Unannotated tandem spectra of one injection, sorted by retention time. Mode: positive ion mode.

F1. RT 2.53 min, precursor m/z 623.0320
|m/z|intensity %|
|:-:|:-:|
|287.9267|4|
|289.9250|5|
|329.9433|4|
|331.9407|8|
|351.9469|6|
|353.9442|5|
|393.9593|17|
|413.9702|11|
|415.9638|10|
|455.9828|15|
|457.9754|4|
|475.9871|18|
|477.9845|30|
|540.0032|80|
|541.0057|9|
|558.0135|29|
|623.0321|100|

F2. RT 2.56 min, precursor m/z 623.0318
|m/z|intensity %|
|:-:|:-:|
|289.9262|5|
|331.9389|9|
|351.9478|6|
|393.9615|15|
|395.9552|4|
|413.9700|13|
|415.9636|11|
|455.9799|16|
|457.9782|5|
|475.9890|18|
|477.9827|31|
|478.9846|5|
|540.0032|85|
|541.0064|11|
|558.0154|29|
|623.0319|100|

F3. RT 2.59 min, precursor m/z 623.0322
|m/z|intensity %|
|:-:|:-:|
|125.9509|4|
|289.9247|4|
|331.9392|9|
|351.9488|6|
|353.9422|4|
|393.9597|18|
|395.9543|4|
|413.9692|12|
|415.9619|14|
|455.9803|14|
|457.9756|5|
|475.9875|19|
|477.9837|35|
|478.9820|4|
|540.0029|81|
|541.0062|10|
|558.0155|32|
|623.0334|100|

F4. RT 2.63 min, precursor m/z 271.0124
|m/z|intensity %|
|:-:|:-:|
|64.9833|3|
|79.9987|2|
|92.0016|36|
|93.0048|3|
|108.0005|100|
|109.0026|5|
|110.0166|6|
|115.9859|13|
|155.9772|89|
|156.9805|6|
|157.9736|5|

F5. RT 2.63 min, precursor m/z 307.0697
|m/z|intensity %|
|:-:|:-:|
|92.9859|19|
|95.0131|8|
|96.0215|14|
|108.0005|18|
|120.0029|44|
|122.0296|11|
|123.0381|59|
|124.0460|100|
|125.0301|7|
|136.0011|26|
|148.0152|36|
|183.9764|41|
|186.0039|12|
|204.0167|70|
|213.0885|17|
|241.0858|48|
|242.0899|6|
|307.0694|60|

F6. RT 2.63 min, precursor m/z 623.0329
|m/z|intensity %|
|:-:|:-:|
|289.9262|4|
|331.9374|5|
|351.9471|5|
|373.9536|4|
|393.9605|13|
|413.9682|9|
|415.9628|13|
|455.9801|12|
|457.9764|5|
|475.9873|14|
|477.9837|28|
|540.0029|73|
|541.0054|8|
|558.0146|27|
|623.0319|100|

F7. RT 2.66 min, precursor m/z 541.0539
|m/z|intensity %|
|:-:|:-:|
|108.0008|8|
|115.9858|2|
|155.9771|100|
|156.9799|8|
|157.9739|4|
|271.0128|81|
|272.0156|11|
|273.0093|7|

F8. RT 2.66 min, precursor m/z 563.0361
|m/z|intensity %|
|:-:|:-:|
|108.0010|2|
|155.9771|22|
|271.0125|10|
|272.0149|2|
|273.0121|2|
|279.0721|5|
|292.9964|100|
|293.9997|11|
|294.9932|10|
|311.0084|6|
|326.9756|2|
|344.9872|9|
|362.9993|17|

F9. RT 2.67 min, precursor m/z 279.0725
|m/z|intensity %|
|:-:|:-:|
|92.0018|17|
|93.0082|3|
|95.0132|4|
|108.0005|62|
|109.0040|4|
|110.0170|5|
|122.0307|8|
|123.0378|4|
|124.0466|100|
|125.0490|7|
|155.9772|49|
|156.9799|4|
|186.0039|15|
|204.0168|64|
|205.0202|5|
|213.0874|20|
|214.0902|3|
|279.0730|13|

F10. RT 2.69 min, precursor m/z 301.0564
|m/z|intensity %|
|:-:|:-:|
|102.9220|4|
|106.9704|4|
|108.0004|12|
|124.0467|9|
|145.0240|15|
|146.0322|5|
|155.9750|13|
|156.9890|4|
|157.9739|5|
|196.9865|5|
|198.0278|13|
|204.0139|8|
|214.9954|14|
|216.0459|6|
|226.0008|11|
|227.0051|5|
|249.9840|9|
|301.0568|100|

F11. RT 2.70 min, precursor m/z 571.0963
|m/z|intensity %|
|:-:|:-:|
|124.0456|2|
|155.9775|3|
|204.0165|3|
|226.0015|3|
|279.0729|17|
|280.0754|3|
|292.9963|17|
|293.9984|2|
|301.0568|100|
|302.0595|16|
|303.0555|5|
|344.9869|4|
|362.9996|7|
|371.0595|3|

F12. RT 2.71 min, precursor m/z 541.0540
|m/z|intensity %|
|:-:|:-:|
|108.0010|9|
|115.9847|4|
|155.9774|100|
|156.9805|7|
|157.9758|5|
|204.0150|2|
|263.1069|2|
|271.0129|89|
|272.0151|10|
|273.0107|9|
|279.0692|3|
|301.0536|4|
|362.9976|4|
|371.0586|7|

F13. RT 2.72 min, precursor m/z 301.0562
|m/z|intensity %|
|:-:|:-:|
|93.0102|8|
|98.9288|12|
|110.0279|5|
|116.9437|14|
|123.0390|5|
|145.0232|14|
|155.9740|6|
|226.0019|12|
|249.9860|6|
|252.9543|6|
|301.0558|100|

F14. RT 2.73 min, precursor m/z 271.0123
|m/z|intensity %|
|:-:|:-:|
|64.9828|3|
|79.9988|2|
|92.0016|36|
|93.0052|3|
|95.9974|3|
|108.0005|100|
|109.0035|5|
|110.0162|8|
|115.9854|13|
|155.9770|79|
|156.9797|6|
|157.9746|3|
|271.0128|2|

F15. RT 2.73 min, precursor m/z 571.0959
|m/z|intensity %|
|:-:|:-:|
|155.9776|2|
|204.0173|3|
|279.0723|7|
|292.9977|14|
|301.0561|100|
|302.0598|17|
|303.0517|3|
|344.9881|2|
|362.9959|3|

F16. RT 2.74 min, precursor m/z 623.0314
|m/z|intensity %|
|:-:|:-:|
|289.9261|4|
|331.9395|6|
|351.9485|6|
|393.9601|14|
|413.9675|12|
|415.9653|12|
|455.9810|13|
|457.9753|5|
|475.9865|16|
|477.9832|32|
|540.0040|78|
|541.0065|10|
|558.0146|26|
|559.0159|5|
|623.0325|100|

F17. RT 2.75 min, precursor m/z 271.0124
|m/z|intensity %|
|:-:|:-:|
|64.9834|3|
|79.9986|2|
|92.0017|37|
|93.0067|2|
|95.9983|3|
|108.0005|100|
|109.0045|6|
|110.0165|9|
|115.9850|13|
|155.9772|89|
|156.9803|6|
|157.9740|2|
|271.0134|2|

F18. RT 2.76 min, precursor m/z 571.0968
|m/z|intensity %|
|:-:|:-:|
|155.9765|3|
|226.0041|3|
|271.0163|3|
|292.9964|16|
|293.9974|3|
|301.0563|100|
|302.0596|14|
|303.0542|6|
|362.9961|3|

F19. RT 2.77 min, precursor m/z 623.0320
|m/z|intensity %|
|:-:|:-:|
|287.9302|4|
|289.9256|6|
|331.9392|7|
|351.9452|5|
|393.9589|14|
|413.9677|10|
|415.9614|10|
|455.9824|11|
|475.9879|15|
|477.9833|27|
|540.0037|75|
|541.0056|7|
|558.0151|22|
|623.0314|100|

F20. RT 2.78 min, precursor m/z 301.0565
|m/z|intensity %|
|:-:|:-:|
|116.9425|4|
|134.9615|3|
|148.0146|3|
|155.9771|3|
|196.9863|4|
|202.0963|3|
|210.0289|9|
|210.0642|10|
|211.0624|5|
|214.9984|4|
|238.0630|100|
|239.0659|13|
|252.9281|3|
|252.9482|4|
|270.0928|39|
|271.0986|7|
|274.0913|3|
|301.0592|17|

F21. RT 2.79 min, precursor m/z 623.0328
|m/z|intensity %|
|:-:|:-:|
|289.9266|4|
|291.9201|4|
|331.9393|6|
|351.9486|5|
|393.9607|14|
|413.9681|10|
|415.9645|11|
|455.9810|14|
|457.9741|4|
|475.9866|14|
|477.9830|29|
|540.0026|75|
|541.0059|9|
|558.0134|28|
|623.0317|100|

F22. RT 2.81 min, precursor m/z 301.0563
|m/z|intensity %|
|:-:|:-:|
|92.0021|5|
|92.9859|15|
|98.9292|7|
|108.0000|17|
|115.9857|16|
|120.0030|63|
|136.0018|24|
|148.0154|29|
|183.9765|41|
|184.9783|6|
|210.0284|26|
|210.0636|14|
|214.9969|9|
|238.0641|100|
|239.0657|25|
|270.0939|35|
|271.0965|8|
|301.0586|8|

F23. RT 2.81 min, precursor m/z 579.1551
|m/z|intensity %|
|:-:|:-:|
|155.9760|2|
|183.1175|2|
|204.0184|2|
|211.1168|3|
|223.1327|3|
|226.0033|2|
|279.0717|14|
|301.0569|100|
|302.0574|14|
|303.0539|7|

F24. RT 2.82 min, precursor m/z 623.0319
|m/z|intensity %|
|:-:|:-:|
|289.9249|4|
|331.9394|6|
|351.9485|8|
|353.9424|4|
|393.9612|14|
|413.9680|9|
|415.9619|10|
|455.9821|14|
|457.9767|4|
|475.9894|14|
|477.9847|25|
|540.0027|72|
|541.0048|9|
|558.0139|28|
|623.0323|100|

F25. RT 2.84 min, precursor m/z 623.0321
|m/z|intensity %|
|:-:|:-:|
|289.9245|4|
|291.9203|4|
|331.9387|9|
|351.9484|6|
|353.9425|4|
|373.9525|3|
|393.9624|14|
|413.9680|10|
|415.9634|12|
|455.9796|13|
|475.9870|16|
|477.9829|29|
|478.9831|4|
|540.0030|76|
|541.0072|10|
|558.0142|25|
|623.0323|100|

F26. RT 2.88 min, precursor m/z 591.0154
|m/z|intensity %|
|:-:|:-:|
|155.9766|11|
|285.0014|8|
|286.9998|4|
|306.9865|100|
|307.9888|12|
|308.9839|30|
|309.9870|3|
|324.9999|5|
|358.9767|4|
|376.9894|8|
|378.9860|2|

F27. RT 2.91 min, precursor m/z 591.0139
|m/z|intensity %|
|:-:|:-:|
|155.9773|10|
|285.0023|7|
|287.0009|3|
|306.9863|100|
|307.9888|13|
|308.9840|32|
|309.9868|3|
|324.9985|5|
|358.9753|3|
|376.9868|5|
|378.9834|3|

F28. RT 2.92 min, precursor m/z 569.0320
|m/z|intensity %|
|:-:|:-:|
|108.0004|9|
|129.9781|2|
|155.9770|100|
|156.9798|7|
|157.9739|3|
|285.0028|71|
|286.0051|9|
|287.0000|23|

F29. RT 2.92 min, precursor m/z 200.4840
|m/z|intensity %|
|:-:|:-:|
|98.9288|100|
|99.9335|4|
|107.0173|3|
|108.0024|8|
|116.9439|68|
|117.9467|3|
|134.9583|43|
|150.9365|3|
|152.9726|24|
|155.9771|9|
|157.9796|4|
|160.9704|2|
|167.9324|2|
|176.9497|2|
|185.9460|12|

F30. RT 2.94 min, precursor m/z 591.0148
|m/z|intensity %|
|:-:|:-:|
|86.0479|5|
|110.0272|4|
|155.9771|13|
|175.0113|3|
|197.1375|3|
|247.0617|3|
|285.0006|9|
|306.9865|100|
|307.1356|5|
|307.1822|3|
|307.9846|16|
|308.9847|29|
|324.9984|4|
|327.1290|3|
|337.0909|3|
|358.9721|5|
|376.9889|7|
|378.9783|4|

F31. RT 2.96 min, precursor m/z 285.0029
|m/z|intensity %|
|:-:|:-:|
|67.9954|2|
|79.9985|3|
|92.0018|33|
|95.9974|2|
|108.0003|100|
|109.0041|6|
|110.0167|8|
|129.9772|11|
|131.9747|3|
|155.9769|79|
|156.9793|5|
|157.9762|2|

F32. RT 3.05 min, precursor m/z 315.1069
|m/z|intensity %|
|:-:|:-:|
|98.9292|5|
|104.9891|35|
|116.9420|3|
|134.9585|5|
|149.0238|100|
|150.0276|13|
|238.0603|12|
|239.0717|3|
|247.0618|4|
|252.9506|3|
|257.0881|2|
|284.1104|9|
|292.9692|5|

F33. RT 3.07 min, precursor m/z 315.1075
|m/z|intensity %|
|:-:|:-:|
|84.0316|4|
|95.0005|3|
|98.9292|4|
|104.9888|67|
|105.9924|5|
|116.9440|7|
|129.0616|2|
|149.0238|100|
|150.0258|13|
|194.9761|4|
|214.9967|3|
|233.0458|4|
|238.0644|9|
|250.9517|3|
|256.9442|3|
|274.9518|3|
|284.1083|4|
|292.9748|8|

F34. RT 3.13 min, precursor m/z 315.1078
|m/z|intensity %|
|:-:|:-:|
|84.0318|2|
|98.9295|5|
|104.9893|42|
|110.0263|3|
|116.9442|4|
|125.0549|2|
|134.9594|2|
|149.0246|100|
|150.0275|14|
|194.9708|4|
|233.0399|4|
|252.9552|2|
|257.0937|2|
|263.0600|3|
|270.9587|2|
|274.9539|2|
|292.9656|4|

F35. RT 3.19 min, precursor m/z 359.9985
|m/z|intensity %|
|:-:|:-:|
|104.9892|26|
|105.9920|6|
|110.0294|6|
|116.9446|8|
|143.0545|5|
|163.0419|100|
|164.0468|9|
|231.1020|7|
|274.9615|13|
|292.9708|45|
|294.9751|9|
|302.1585|6|
|332.0659|7|

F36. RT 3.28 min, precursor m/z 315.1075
|m/z|intensity %|
|:-:|:-:|
|84.0306|5|
|89.9861|2|
|98.9302|5|
|104.9885|27|
|105.9933|2|
|116.9424|5|
|124.0472|10|
|125.0497|2|
|141.9695|10|
|148.9960|3|
|149.0244|100|
|150.0277|6|
|176.9577|2|
|184.9239|2|
|189.9423|6|
|204.0152|8|
|226.9438|3|
|274.9579|3|

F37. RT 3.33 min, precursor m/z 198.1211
|m/z|intensity %|
|:-:|:-:|
|70.0115|5|
|70.9042|4|
|71.8987|10|
|72.8847|3|
|90.9011|4|
|98.9295|100|
|108.9129|3|
|116.9434|81|
|132.9187|23|
|134.9581|53|
|142.9208|3|
|150.9337|31|
|152.9723|24|
|153.9842|4|
|154.0390|10|
|155.9419|4|
|173.9547|5|
|176.9464|6|

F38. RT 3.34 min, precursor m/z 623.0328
|m/z|intensity %|
|:-:|:-:|
|289.9249|5|
|331.9407|7|
|351.9457|7|
|353.9449|5|
|393.9609|17|
|413.9684|11|
|415.9647|11|
|455.9832|14|
|475.9891|19|
|477.9849|31|
|478.9801|5|
|540.0030|85|
|541.0072|8|
|558.0143|25|
|623.0323|100|

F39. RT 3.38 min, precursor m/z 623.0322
|m/z|intensity %|
|:-:|:-:|
|155.9771|7|
|156.0425|8|
|245.0807|2|
|311.0654|100|
|312.0681|16|
|313.0633|5|
|540.0020|6|
|558.0156|2|
|623.0319|7|

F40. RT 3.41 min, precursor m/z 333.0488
|m/z|intensity %|
|:-:|:-:|
|98.9288|4|
|104.9897|25|
|108.0007|5|
|116.9441|4|
|149.0240|100|
|150.0268|10|
|156.0406|4|
|175.0034|2|
|177.0220|3|
|220.0034|2|
|229.0531|3|
|239.9866|3|
|247.0620|3|
|252.9489|2|
|257.9943|3|
|292.9673|6|
|331.1921|4|
|333.0501|62|

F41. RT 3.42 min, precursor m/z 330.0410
|m/z|intensity %|
|:-:|:-:|
|104.9889|26|
|110.0284|3|
|149.0242|100|
|150.0250|6|
|154.0275|3|
|155.9750|5|
|156.0415|4|
|177.0236|3|
|239.9831|2|
|247.0635|2|
|284.0729|2|
|289.0828|2|
|311.0632|3|

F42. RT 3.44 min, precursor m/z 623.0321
|m/z|intensity %|
|:-:|:-:|
|289.9263|6|
|311.0661|7|
|331.9386|10|
|351.9477|5|
|393.9599|14|
|395.9551|4|
|413.9672|10|
|415.9620|11|
|455.9815|15|
|457.9750|6|
|475.9868|20|
|477.9830|28|
|478.9851|4|
|540.0035|82|
|541.0076|8|
|558.0133|30|
|623.0314|100|

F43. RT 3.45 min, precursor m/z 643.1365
|m/z|intensity %|
|:-:|:-:|
|333.0486|100|
|334.0493|11|
|335.0462|3|
|337.0901|11|

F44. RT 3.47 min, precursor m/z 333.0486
|m/z|intensity %|
|:-:|:-:|
|98.9289|3|
|104.9883|29|
|149.0244|100|
|150.0279|12|
|247.0659|3|
|270.9597|2|
|292.9641|3|
|331.1944|3|
|333.0478|20|

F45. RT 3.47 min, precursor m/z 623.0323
|m/z|intensity %|
|:-:|:-:|
|289.9230|4|
|311.0655|18|
|312.0649|4|
|331.9396|7|
|351.9481|5|
|393.9632|14|
|413.9684|10|
|415.9648|10|
|455.9805|15|
|475.9875|17|
|477.9831|29|
|478.9872|4|
|540.0038|80|
|541.0072|7|
|558.0159|27|
|623.0322|100|

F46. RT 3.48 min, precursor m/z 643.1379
|m/z|intensity %|
|:-:|:-:|
|333.0491|100|
|334.0523|19|
|335.0472|5|
|337.0901|12|

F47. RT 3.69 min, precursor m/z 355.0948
|m/z|intensity %|
|:-:|:-:|
|108.0012|13|
|155.9768|15|
|159.0446|10|
|168.0436|21|
|186.0370|19|
|187.0436|12|
|200.0546|16|
|229.0469|21|
|242.0692|19|
|243.0668|54|
|244.0736|33|
|245.0747|10|
|248.0146|13|
|257.0816|38|
|259.0972|100|
|260.1023|14|
|292.9692|14|
|305.0538|89|

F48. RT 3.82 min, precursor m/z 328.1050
|m/z|intensity %|
|:-:|:-:|
|104.9882|14|
|110.0280|6|
|134.9589|5|
|149.0235|28|
|174.9847|5|
|198.0591|8|
|205.0796|5|
|210.0596|6|
|226.0619|4|
|254.0551|5|
|282.0569|100|
|283.0580|14|
|284.0730|75|
|285.0807|11|
|300.0722|67|
|301.0798|9|
|302.0850|17|

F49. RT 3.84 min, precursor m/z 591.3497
|m/z|intensity %|
|:-:|:-:|
|233.1094|13|
|234.1126|2|
|278.1718|100|
|279.1753|21|

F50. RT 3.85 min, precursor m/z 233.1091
|m/z|intensity %|
|:-:|:-:|
|91.0064|39|
|105.0251|23|
|115.0119|12|
|117.0281|30|
|129.0300|14|
|155.0506|15|
|178.0466|26|
|190.0483|12|
|191.0565|80|
|192.0639|13|
|202.0500|14|
|203.0578|74|
|204.0649|56|
|205.0734|50|
|217.0757|41|
|218.0836|100|
|219.0866|25|
|233.1088|65|

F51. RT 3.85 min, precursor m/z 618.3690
|m/z|intensity %|
|:-:|:-:|
|233.1094|10|
|234.1128|2|
|278.1720|100|
|279.1750|19|
|393.9608|3|
|413.9709|3|
|415.9656|3|
|455.9803|3|
|475.9874|4|
|477.9828|8|
|540.0021|21|
|558.0132|8|

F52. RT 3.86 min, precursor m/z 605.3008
|m/z|intensity %|
|:-:|:-:|
|233.1086|13|
|234.1119|2|
|278.1714|100|
|279.1748|21|
|280.1780|2|

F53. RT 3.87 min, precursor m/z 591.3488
|m/z|intensity %|
|:-:|:-:|
|117.0278|2|
|233.1087|15|
|234.1125|3|
|278.1716|100|
|279.1750|22|
|280.1779|2|

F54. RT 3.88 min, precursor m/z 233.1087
|m/z|intensity %|
|:-:|:-:|
|91.0061|35|
|105.0257|32|
|117.0278|34|
|129.0300|17|
|141.0331|14|
|155.0509|25|
|178.0466|31|
|179.0531|17|
|190.0492|13|
|191.0564|85|
|192.0608|19|
|202.0506|15|
|203.0585|68|
|204.0660|67|
|205.0740|45|
|217.0747|35|
|218.0839|100|
|233.1096|61|

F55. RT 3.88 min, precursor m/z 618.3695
|m/z|intensity %|
|:-:|:-:|
|233.1086|12|
|278.1718|100|
|279.1752|21|
|331.9396|2|
|393.9601|4|
|413.9708|3|
|455.9780|3|
|475.9858|5|
|477.9851|8|
|540.0030|23|
|558.0156|7|

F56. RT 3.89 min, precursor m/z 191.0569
|m/z|intensity %|
|:-:|:-:|
|134.9564|1|
|165.0366|28|
|166.0407|4|
|176.0298|3|
|178.0465|7|
|189.0400|41|
|191.0564|100|

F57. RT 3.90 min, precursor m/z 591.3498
|m/z|intensity %|
|:-:|:-:|
|233.1091|14|
|234.1135|2|
|278.1718|100|
|279.1753|21|

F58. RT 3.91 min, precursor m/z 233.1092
|m/z|intensity %|
|:-:|:-:|
|91.0064|55|
|105.0261|22|
|115.0124|16|
|117.0281|39|
|129.0298|18|
|141.0325|23|
|155.0498|28|
|178.0467|30|
|190.0481|18|
|191.0565|100|
|192.0633|23|
|203.0580|88|
|204.0656|80|
|205.0734|55|
|217.0758|52|
|218.0835|93|
|219.0880|24|
|233.1094|58|

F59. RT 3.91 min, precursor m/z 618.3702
|m/z|intensity %|
|:-:|:-:|
|233.1087|16|
|234.1139|2|
|278.1714|100|
|279.1754|21|
|280.1769|3|
|289.9240|2|
|331.9379|3|
|333.9323|2|
|351.9478|5|
|353.9433|2|
|393.9608|6|
|413.9661|4|
|415.9655|5|
|455.9789|5|
|475.9883|9|
|477.9834|15|
|540.0030|43|
|558.0132|12|

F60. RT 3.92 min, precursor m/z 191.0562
|m/z|intensity %|
|:-:|:-:|
|115.0105|5|
|132.9314|3|
|141.0342|3|
|165.0361|20|
|166.0361|3|
|189.0413|54|
|191.0565|100|

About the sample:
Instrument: impact HD
Preparation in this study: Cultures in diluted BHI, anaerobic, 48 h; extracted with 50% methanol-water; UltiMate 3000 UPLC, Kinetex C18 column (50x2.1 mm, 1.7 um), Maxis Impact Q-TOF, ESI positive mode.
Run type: pooled QC
Title: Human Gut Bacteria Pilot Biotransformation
